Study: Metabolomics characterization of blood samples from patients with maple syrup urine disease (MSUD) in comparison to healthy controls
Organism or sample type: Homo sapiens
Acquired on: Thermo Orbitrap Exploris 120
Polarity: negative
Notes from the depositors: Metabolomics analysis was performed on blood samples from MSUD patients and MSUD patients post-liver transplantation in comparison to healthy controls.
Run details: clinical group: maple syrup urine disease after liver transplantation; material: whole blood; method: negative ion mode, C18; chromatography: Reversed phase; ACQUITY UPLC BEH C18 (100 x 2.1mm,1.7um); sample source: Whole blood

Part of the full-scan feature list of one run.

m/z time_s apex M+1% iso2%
450.2627 135 4.9e4 - -
538.3151 135 4.6e4 - -
526.2944 136 3.6e5 - -
808.5134 136 2.2e5 - -
199.1340 136 9.2e4 - -
215.1289 136 4.8e4 - -
411.2423 136 4.2e4 - -
123.0187 136 4.1e4 - -
473.2827 136 4.0e5 34 -
564.3445 136 2.1e5 37 -
223.0284 136 1.1e5 - -
465.3587 136 7.4e4 - -
570.3417 136 6.9e4 - -
185.1183 136 6.7e4 - -
127.0013 136 4.3e5 - -
307.1950 136 2.5e5 - -
807.5031 136 9.0e4 - -
240.0592 136 4.6e4 - -
213.1496 136 4.5e4 - -
337.2056 137 4.5e5 22 -
564.3308 137 4.3e5 30 -
581.3211 137 1.1e5 - -
660.3501 137 8.6e4 - -
961.4822 137 7.5e4 - -
504.3094 137 6.6e4 - -
766.2510 137 5.9e4 - -
516.1597 137 4.9e4 - -
554.3017 137 4.5e4 - -
68.9957 137 4.1e4 - -
77.2573 137 4.0e5 - -
671.2678 137 1.7e5 - -
383.2419 137 1.7e5 - -
698.5131 137 1.6e5 - -
77.3688 137 1.2e5 - -
77.5878 137 1.2e5 - -
571.2888 137 7.2e4 - -
75.7000 137 6.8e4 - -
409.2361 137 6.2e4 - -
476.2784 137 6.9e5 26 -
101.9338 137 6.3e5 - -
